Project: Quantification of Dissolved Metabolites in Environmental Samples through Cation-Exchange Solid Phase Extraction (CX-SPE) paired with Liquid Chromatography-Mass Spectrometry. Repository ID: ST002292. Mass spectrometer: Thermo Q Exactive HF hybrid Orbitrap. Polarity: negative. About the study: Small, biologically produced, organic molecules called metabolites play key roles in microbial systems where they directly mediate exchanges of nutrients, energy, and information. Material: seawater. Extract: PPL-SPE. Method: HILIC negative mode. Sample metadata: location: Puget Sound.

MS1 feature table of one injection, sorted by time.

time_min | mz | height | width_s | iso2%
0.81 | 61.996 | 2.1e5 | 6 | -
0.81 | 212.133 | 4.7e4 | 20 | -
0.86 | 61.017 | 1.9e5 | 7 | -
0.86 | 215.010 | 6.2e4 | 102 | -
0.89 | 61.017 | 2.2e5 | 5 | -
0.90 | 94.040 | 6.1e4 | 8 | -
0.90 | 146.046 | 5.2e4 | 18 | -
0.94 | 191.057 | 6.3e4 | 21 | -
0.94 | 147.056 | 5.3e4 | 34 | -
0.94 | 251.105 | 3.9e4 | 13 | -
0.94 | 189.089 | 3.6e4 | 12 | -
0.97 | 257.240 | 3.9e4 | 70 | -
1.00 | 61.996 | 2.5e5 | 19 | -
1.00 | 61.017 | 2.2e5 | 7 | -
1.00 | 211.912 | 4.2e4 | 9 | -
1.00 | 227.563 | 3.9e4 | 11 | -
1.00 | 171.831 | 3.7e4 | 7 | -
1.01 | 61.018 | 1.3e5 | 8 | -
1.01 | 117.055 | 4.0e4 | 44 | -
1.03 | 140.071 | 5.7e4 | 73 | -
1.03 | 328.156 | 4.9e4 | 34 | -
1.03 | 125.899 | 4.5e4 | 17 | -
1.05 | 122.035 | 2.4e5 | 9 | -
1.05 | 381.204 | 1.3e5 | 78 | -
1.05 | 200.057 | 4.3e4 | 22 | -
1.05 | 222.970 | 3.8e4 | 48 | -
1.06 | 109.051 | 8.8e4 | 14 | -
1.06 | 76.987 | 7.7e4 | 17 | -
1.06 | 141.066 | 4.2e4 | 15 | -
1.08 | 378.146 | 4.7e4 | 47 | -
1.09 | 61.027 | 5.2e4 | 17 | -
1.09 | 215.105 | 3.9e4 | 20 | -
1.09 | 252.101 | 3.7e4 | 21 | -
1.11 | 337.907 | 1.3e5 | 72 | -
1.11 | 208.934 | 8.3e4 | 67 | -
1.11 | 61.003 | 5.7e4 | 22 | -
1.11 | 212.131 | 5.0e4 | 19 | -
1.11 | 265.158 | 4.2e4 | 34 | -
1.13 | 61.004 | 5.9e4 | 10 | -
1.13 | 227.558 | 5.0e4 | 10 | -
1.13 | 155.035 | 4.9e4 | 9 | -
1.13 | 136.991 | 4.7e4 | 48 | -
1.13 | 210.932 | 4.4e4 | 31 | -
1.13 | 115.014 | 4.4e4 | 13 | -
1.13 | 96.044 | 4.0e4 | 12 | -
1.13 | 285.271 | 3.9e4 | 71 | -
1.14 | 421.170 | 3.8e4 | 21 | -
1.16 | 225.089 | 1.1e5 | 11 | -
1.16 | 160.062 | 8.7e4 | 12 | -
1.16 | 201.089 | 5.9e4 | 11 | -
1.16 | 64.006 | 4.2e4 | 9 | -
1.17 | 161.083 | 1.6e5 | 11 | -
1.17 | 150.030 | 6.8e4 | 11 | -
1.17 | 146.054 | 6.3e4 | 6 | -
1.17 | 242.105 | 5.1e4 | 28 | -
1.17 | 137.071 | 5.0e4 | 11 | -
1.17 | 121.059 | 5.0e4 | 9 | -
1.17 | 189.089 | 3.6e4 | 23 | -
1.17 | 217.073 | 3.6e4 | 34 | -
1.19 | 61.017 | 1.9e5 | 6 | -
1.20 | 116.934 | 1.8e5 | 126 | -
1.20 | 100.960 | 4.6e4 | 77 | -
1.22 | 154.947 | 1.6e5 | 70 | -
1.22 | 167.053 | 1.1e5 | 38 | -
1.22 | 256.086 | 1.1e5 | 91 | -
1.22 | 61.005 | 3.9e4 | 10 | -
1.22 | 174.954 | 3.6e4 | 36 | -
1.24 | 227.554 | 4.4e4 | 10 | -
1.24 | 235.954 | 4.2e4 | 37 | -
1.25 | 76.003 | 4.6e4 | 15 | -
1.25 | 108.044 | 3.8e4 | 41 | -
1.25 | 96.019 | 3.6e4 | 15 | -
1.27 | 173.957 | 3.8e4 | 54 | -
1.28 | 184.109 | 5.0e4 | 82 | -
1.28 | 61.010 | 4.3e4 | 20 | -
1.30 | 241.218 | 4.7e4 | 82 | -
1.30 | 228.205 | 4.2e4 | 14 | -
1.32 | 265.148 | 1.0e5 | 13 | -
1.33 | 212.134 | 4.6e4 | 20 | -
1.35 | 297.154 | 8.4e4 | 102 | -
1.35 | 223.074 | 4.0e4 | 10 | -
1.36 | 90.009 | 2.5e5 | 9 | -
1.36 | 161.083 | 1.5e5 | 8 | -
1.36 | 161.046 | 1.2e5 | 16 | -
1.36 | 184.062 | 1.2e5 | 9 | -
1.36 | 210.078 | 9.5e4 | 8 | -
1.36 | 158.072 | 9.1e4 | 16 | -
1.36 | 142.040 | 7.2e4 | 11 | -
1.36 | 188.094 | 6.9e4 | 22 | -
1.36 | 241.085 | 5.1e4 | 6 | -
1.36 | 224.094 | 5.0e4 | 10 | -
1.36 | 229.084 | 4.5e4 | 10 | -
1.36 | 137.071 | 4.3e4 | 10 | -
1.36 | 182.047 | 4.2e4 | 7 | -
1.36 | 252.101 | 4.0e4 | 6 | -
1.36 | 227.547 | 3.8e4 | 8 | -
1.36 | 226.074 | 3.7e4 | 6 | -
1.38 | 162.067 | 2.2e5 | 12 | -
1.38 | 172.062 | 2.0e5 | 10 | -
1.38 | 116.024 | 1.8e5 | 8 | -
1.38 | 119.061 | 1.8e5 | 7 | -
1.38 | 198.078 | 1.8e5 | 9 | -
1.38 | 89.013 | 1.8e5 | 8 | -
1.38 | 162.078 | 1.6e5 | 16 | -
1.38 | 160.051 | 1.5e5 | 14 | -
1.38 | 174.078 | 1.4e5 | 10 | -
1.38 | 202.073 | 1.4e5 | 10 | -
1.38 | 190.073 | 1.3e5 | 18 | -
1.38 | 200.094 | 1.3e5 | 11 | -
1.38 | 156.056 | 1.0e5 | 10 | -
1.38 | 148.062 | 9.7e4 | 10 | -
1.38 | 133.059 | 9.6e4 | 9 | -
1.38 | 158.047 | 9.3e4 | 15 | -
1.38 | 216.089 | 9.2e4 | 18 | -
1.38 | 227.105 | 6.9e4 | 8 | -
1.38 | 155.036 | 6.5e4 | 6 | -
1.38 | 237.090 | 6.2e4 | 10 | -
1.38 | 147.031 | 6.0e4 | 9 | -
1.38 | 176.057 | 5.8e4 | 25 | -
1.38 | 197.083 | 5.4e4 | 5 | -
1.38 | 230.105 | 5.2e4 | 7 | -
1.38 | 211.074 | 5.2e4 | 41 | -
1.38 | 129.045 | 3.9e4 | 7 | -
1.39 | 251.097 | 1.1e5 | 6 | -
1.39 | 61.002 | 4.7e4 | 7 | -
1.39 | 269.132 | 4.4e4 | 5 | -
1.41 | 309.171 | 1.4e5 | 13 | -
1.41 | 167.053 | 9.3e4 | 5 | -
1.41 | 322.875 | 8.7e4 | 6 | -
1.41 | 320.877 | 5.4e4 | 4 | -
1.41 | 180.077 | 4.1e4 | 15 | -
1.43 | 152.046 | 1.0e5 | 10 | -
1.43 | 165.040 | 8.4e4 | 11 | -
1.43 | 228.089 | 8.1e4 | 16 | -
1.43 | 195.139 | 5.6e4 | 6 | -
1.43 | 140.046 | 5.5e4 | 16 | -
1.43 | 158.035 | 4.0e4 | 8 | -
1.43 | 134.046 | 3.6e4 | 9 | -
1.46 | 242.966 | 1.7e5 | 5 | -
1.46 | 244.964 | 1.4e5 | 6 | -
1.46 | 229.063 | 6.2e4 | 20 | -
1.46 | 132.019 | 3.9e4 | 11 | -
1.47 | 332.878 | 1.2e5 | 7 | -
1.47 | 308.941 | 9.5e4 | 5 | -
1.47 | 185.154 | 8.6e4 | 7 | -
1.47 | 310.939 | 8.5e4 | 6 | -
1.47 | 201.149 | 6.8e4 | 6 | -
1.47 | 200.173 | 5.6e4 | 52 | -
1.47 | 256.982 | 5.1e4 | 5 | -
1.49 | 334.876 | 2.4e5 | 7 | -
1.49 | 332.896 | 4.5e4 | 5 | -
1.49 | 272.960 | 4.0e4 | 4 | -
1.51 | 187.134 | 2.1e5 | 8 | -
1.51 | 253.145 | 2.1e5 | 14 | -
1.51 | 275.060 | 1.5e5 | 8 | -
1.51 | 294.844 | 1.2e5 | 7 | -
1.51 | 336.873 | 1.2e5 | 6 | -
1.51 | 209.155 | 1.1e5 | 7 | -
1.51 | 256.946 | 7.5e4 | 4 | -
1.51 | 292.846 | 6.7e4 | 6 | -
1.51 | 258.944 | 6.3e4 | 5 | -
1.51 | 300.972 | 6.0e4 | 4 | -
1.52 | 254.967 | 2.3e5 | 6 | -
1.52 | 256.965 | 2.2e5 | 7 | -
1.52 | 243.161 | 8.8e4 | 10 | -
1.52 | 170.082 | 8.6e4 | 7 | -
1.52 | 297.171 | 8.0e4 | 11 | -
1.52 | 350.870 | 7.0e4 | 5 | -
1.52 | 296.842 | 5.1e4 | 5 | -
1.52 | 251.057 | 5.0e4 | 6 | -
1.52 | 207.066 | 5.0e4 | 4 | -
1.54 | 384.791 | 2.6e5 | 7 | -
1.54 | 386.789 | 2.2e5 | 6 | -
1.54 | 209.095 | 1.3e5 | 7 | -
1.54 | 255.080 | 1.1e5 | 7 | -
1.54 | 271.156 | 1.1e5 | 30 | -
1.54 | 255.161 | 9.1e4 | 12 | -
1.54 | 349.094 | 8.5e4 | 27 | -
1.54 | 388.787 | 8.2e4 | 4 | -
1.54 | 417.156 | 7.1e4 | 28 | -
1.56 | 347.151 | 2.3e5 | 28 | -
1.56 | 389.125 | 1.2e5 | 30 | -
1.56 | 340.801 | 9.8e4 | 6 | -
1.56 | 352.149 | 8.9e4 | 29 | -
1.56 | 92.032 | 8.3e4 | 13 | -
1.56 | 123.901 | 7.9e4 | 89 | -
1.56 | 342.799 | 7.3e4 | 5 | -
1.56 | 366.165 | 6.5e4 | 4 | -
1.56 | 303.090 | 5.3e4 | 14 | -
1.57 | 377.161 | 2.0e5 | 34 | -
1.57 | 69.008 | 1.5e5 | 27 | -
1.57 | 211.134 | 1.4e5 | 21 | -
1.57 | 146.035 | 1.1e5 | 5 | -
1.57 | 379.104 | 9.5e4 | 16 | -
1.57 | 435.167 | 9.4e4 | 25 | -
1.57 | 387.146 | 8.6e4 | 14 | -
1.57 | 327.182 | 7.7e4 | 13 | -
1.57 | 371.136 | 6.9e4 | 11 | -
1.57 | 437.146 | 6.2e4 | 13 | -
1.57 | 435.203 | 5.5e4 | 10 | -
1.59 | 293.140 | 2.3e5 | 26 | -
1.59 | 283.156 | 1.7e5 | 15 | -
1.59 | 265.145 | 1.5e5 | 21 | -
1.59 | 405.156 | 1.4e5 | 28 | -
1.59 | 348.737 | 1.3e5 | 8 | -
1.59 | 317.140 | 1.2e5 | 20 | -
1.59 | 277.145 | 1.1e5 | 30 | -
1.59 | 345.135 | 1.0e5 | 26 | -
1.59 | 355.177 | 9.6e4 | 30 | -
1.59 | 193.050 | 8.4e4 | 8 | -
1.59 | 399.167 | 8.4e4 | 16 | -
1.59 | 393.193 | 8.1e4 | 33 | -
1.59 | 373.166 | 8.1e4 | 13 | -
1.59 | 437.183 | 7.8e4 | 10 | -
1.59 | 411.167 | 7.5e4 | 16 | -
1.59 | 405.193 | 7.3e4 | 25 | -
1.59 | 329.141 | 6.8e4 | 6 | -
1.59 | 148.112 | 6.7e4 | 15 | -
1.59 | 391.105 | 4.8e4 | 12 | -
1.60 | 323.151 | 2.6e5 | 37 | -
1.60 | 320.860 | 2.2e5 | 12 | -
1.60 | 337.166 | 2.1e5 | 29 | -
1.60 | 377.125 | 2.0e5 | 26 | -
1.60 | 251.129 | 2.0e5 | 18 | -
1.60 | 148.952 | 1.9e5 | 355 | -
1.60 | 319.119 | 1.9e5 | 28 | -
1.60 | 375.146 | 1.8e5 | 27 | -
1.60 | 361.130 | 1.7e5 | 27 | -
1.60 | 391.141 | 1.7e5 | 33 | -
1.60 | 346.739 | 1.7e5 | 6 | -
1.60 | 295.156 | 1.6e5 | 23 | -
1.60 | 363.110 | 1.5e5 | 29 | -
1.60 | 347.115 | 1.5e5 | 28 | -
1.60 | 307.156 | 1.5e5 | 29 | -
1.60 | 235.098 | 1.4e5 | 26 | -
1.60 | 177.092 | 1.4e5 | 23 | -
1.60 | 391.177 | 1.4e5 | 33 | -
1.60 | 359.151 | 1.3e5 | 15 | -
1.60 | 389.161 | 1.3e5 | 22 | -
1.60 | 318.862 | 1.2e5 | 10 | -
1.60 | 262.891 | 1.2e5 | 4 | -
1.60 | 212.131 | 1.1e5 | 13 | -
1.60 | 331.156 | 1.0e5 | 22 | -
1.60 | 419.172 | 1.0e5 | 30 | -
1.60 | 423.130 | 1.0e5 | 6 | -
1.60 | 61.036 | 1.0e5 | 13 | -
1.60 | 303.124 | 1.0e5 | 22 | -
1.60 | 289.109 | 9.9e4 | 30 | -
1.60 | 403.177 | 9.7e4 | 27 | -
1.60 | 433.188 | 9.7e4 | 10 | -
1.60 | 419.136 | 9.6e4 | 22 | -
1.60 | 371.172 | 9.5e4 | 22 | -
1.60 | 403.141 | 9.3e4 | 38 | -
1.60 | 322.858 | 9.3e4 | 11 | -
1.60 | 385.151 | 8.9e4 | 18 | -
1.60 | 206.163 | 8.7e4 | 125 | -
1.60 | 214.935 | 8.4e4 | 4 | -
1.60 | 283.629 | 7.9e4 | 15 | -
1.60 | 221.155 | 7.8e4 | 19 | -
1.60 | 473.284 | 7.4e4 | 55 | -
1.60 | 338.134 | 7.4e4 | 12 | -
1.60 | 381.192 | 7.2e4 | 36 | -
1.60 | 317.104 | 7.2e4 | 10 | -
1.60 | 359.115 | 6.9e4 | 14 | -
1.60 | 375.110 | 6.9e4 | 27 | -
1.60 | 449.183 | 6.6e4 | 10 | -
1.60 | 191.107 | 6.6e4 | 23 | -
1.60 | 183.139 | 6.4e4 | 7 | -
1.60 | 375.182 | 6.4e4 | 14 | -
1.60 | 315.182 | 6.3e4 | 12 | -
1.62 | 215.129 | 2.2e5 | 13 | -
1.62 | 291.124 | 2.0e5 | 20 | -
1.62 | 141.000 | 1.8e5 | 13 | -
1.62 | 363.182 | 1.5e5 | 28 | -
1.62 | 361.166 | 1.5e5 | 30 | -
1.62 | 313.166 | 1.3e5 | 15 | -
1.62 | 223.134 | 1.1e5 | 13 | -
1.62 | 339.182 | 8.4e4 | 28 | -
1.62 | 347.187 | 8.3e4 | 17 | -
1.62 | 247.098 | 8.1e4 | 23 | -
1.62 | 357.120 | 7.7e4 | 37 | -
1.62 | 361.094 | 6.5e4 | 5 | -
1.64 | 156.066 | 2.5e5 | 7 | -
1.64 | 61.115 | 2.1e5 | 24 | -
1.64 | 305.104 | 1.7e5 | 26 | -
1.64 | 321.171 | 1.1e5 | 29 | -
1.64 | 212.874 | 9.3e4 | 12 | -
1.64 | 277.156 | 8.9e4 | 5 | -
1.64 | 211.281 | 8.5e4 | 12 | -
1.64 | 279.161 | 8.3e4 | 12 | -
1.64 | 247.134 | 8.2e4 | 14 | -
1.64 | 289.145 | 7.5e4 | 14 | -
1.64 | 345.171 | 7.0e4 | 20 | -
1.64 | 267.161 | 6.7e4 | 15 | -
1.64 | 298.102 | 6.5e4 | 8 | -
1.64 | 139.112 | 5.9e4 | 6 | -
1.64 | 323.187 | 5.2e4 | 9 | -
1.65 | 281.140 | 2.6e5 | 28 | -
1.65 | 305.140 | 1.6e5 | 21 | -
1.65 | 212.018 | 1.3e5 | 15 | -
1.65 | 61.003 | 9.6e4 | 8 | -
1.65 | 433.151 | 8.8e4 | 22 | -
1.65 | 409.188 | 8.2e4 | 24 | -
1.65 | 61.027 | 7.9e4 | 52 | -
1.65 | 397.188 | 7.5e4 | 19 | -
1.65 | 353.089 | 6.2e4 | 15 | -
1.65 | 312.118 | 6.1e4 | 8 | -
1.65 | 227.538 | 5.7e4 | 11 | -
1.67 | 177.055 | 1.9e5 | 8 | -
1.67 | 319.156 | 1.7e5 | 22 | -
1.67 | 261.114 | 1.2e5 | 28 | -
1.67 | 351.182 | 1.1e5 | 32 | -
1.67 | 230.949 | 9.7e4 | 4 | -
1.67 | 421.188 | 8.8e4 | 16 | -
1.67 | 183.004 | 8.5e4 | 11 | -
1.67 | 212.135 | 7.1e4 | 8 | -
1.68 | 263.129 | 2.1e5 | 18 | -
1.68 | 356.760 | 2.1e5 | 6 | -
1.68 | 163.076 | 2.0e5 | 11 | -
1.68 | 299.151 | 1.8e5 | 29 | -
1.68 | 249.114 | 1.7e5 | 21 | -
1.68 | 209.118 | 1.7e5 | 17 | -
1.68 | 167.107 | 1.4e5 | 21 | -
1.68 | 197.118 | 1.3e5 | 24 | -
1.68 | 221.118 | 1.3e5 | 26 | -
1.68 | 103.039 | 1.2e5 | 10 | -
1.68 | 235.134 | 1.1e5 | 27 | -
1.68 | 335.187 | 9.2e4 | 25 | -
1.68 | 365.198 | 9.2e4 | 21 | -
1.68 | 256.128 | 8.9e4 | 15 | -
1.68 | 275.129 | 7.3e4 | 21 | -
1.68 | 301.166 | 6.5e4 | 7 | -
1.68 | 282.107 | 6.5e4 | 9 | -
1.70 | 61.017 | 2.5e5 | 7 | -
1.70 | 358.758 | 1.4e5 | 5 | -
1.70 | 179.034 | 1.3e5 | 12 | -
1.70 | 195.029 | 1.2e5 | 7 | -
1.70 | 249.150 | 7.2e4 | 15 | -
1.72 | 276.870 | 1.0e5 | 6 | -
1.72 | 331.120 | 8.7e4 | 33 | -
1.72 | 213.023 | 8.2e4 | 5 | -
1.72 | 200.094 | 6.9e4 | 7 | -
1.73 | 277.109 | 2.3e5 | 23 | -
1.73 | 239.129 | 2.2e5 | 25 | -
1.73 | 193.087 | 1.9e5 | 25 | -
1.73 | 201.149 | 1.9e5 | 8 | -
1.73 | 242.176 | 1.6e5 | 21 | -
1.73 | 289.130 | 1.3e5 | 10 | -
1.73 | 207.103 | 1.1e5 | 29 | -
1.73 | 333.171 | 1.0e5 | 36 | -
1.73 | 287.150 | 1.0e5 | 10 | -
1.73 | 125.096 | 9.5e4 | 25 | -
1.73 | 233.119 | 9.3e4 | 25 | -
1.73 | 205.087 | 9.0e4 | 24 | -
1.73 | 219.103 | 8.7e4 | 27 | -
1.73 | 371.136 | 8.1e4 | 8 | -
1.73 | 254.112 | 7.0e4 | 8 | -
1.73 | 151.112 | 6.1e4 | 8 | -
1.75 | 329.161 | 2.2e5 | 14 | -
1.75 | 159.102 | 2.1e5 | 8 | -
1.75 | 153.022 | 1.9e5 | 6 | -
1.75 | 315.146 | 1.7e5 | 25 | -
1.75 | 343.141 | 1.6e5 | 23 | -
1.75 | 205.050 | 1.1e5 | 20 | -
1.75 | 191.071 | 1.1e5 | 19 | -
1.75 | 165.019 | 9.8e4 | 5 | -
1.75 | 203.093 | 9.0e4 | 10 | -
1.75 | 233.082 | 6.8e4 | 23 | -
1.75 | 175.076 | 6.0e4 | 12 | -
1.75 | 210.078 | 5.9e4 | 6 | -
1.76 | 228.933 | 2.2e5 | 6 | -
1.76 | 240.951 | 2.1e5 | 6 | -
1.76 | 226.935 | 2.0e5 | 6 | -
1.76 | 285.171 | 5.8e4 | 6 | -
1.78 | 165.092 | 2.4e5 | 15 | -
1.78 | 242.949 | 2.1e5 | 6 | -
1.78 | 294.844 | 1.6e5 | 9 | -
1.78 | 123.067 | 1.1e5 | 22 | -
1.78 | 175.097 | 8.7e4 | 9 | -
1.78 | 135.056 | 7.9e4 | 19 | -
1.79 | 187.007 | 1.0e5 | 6 | -
1.79 | 296.842 | 8.8e4 | 6 | -
1.79 | 179.107 | 8.7e4 | 19 | -
1.79 | 292.846 | 8.7e4 | 7 | -
1.79 | 251.057 | 5.9e4 | 7 | -
1.79 | 343.104 | 5.3e4 | 12 | -
1.81 | 229.156 | 2.5e5 | 9 | -
1.81 | 263.093 | 1.5e5 | 27 | -
1.81 | 169.123 | 1.1e5 | 17 | -
1.81 | 127.112 | 9.7e4 | 7 | -
1.81 | 180.066 | 8.8e4 | 18 | -
1.81 | 196.171 | 7.5e4 | 9 | -
1.81 | 245.140 | 6.0e4 | 20 | -
1.82 | 257.140 | 2.2e5 | 14 | -
1.82 | 301.130 | 1.9e5 | 43 | -
1.82 | 411.167 | 8.0e4 | 17 | -
1.82 | 331.141 | 7.6e4 | 21 | -
1.82 | 421.188 | 6.2e4 | 5 | -
1.84 | 113.096 | 1.6e5 | 5 | -
1.84 | 108.019 | 1.4e5 | 8 | -
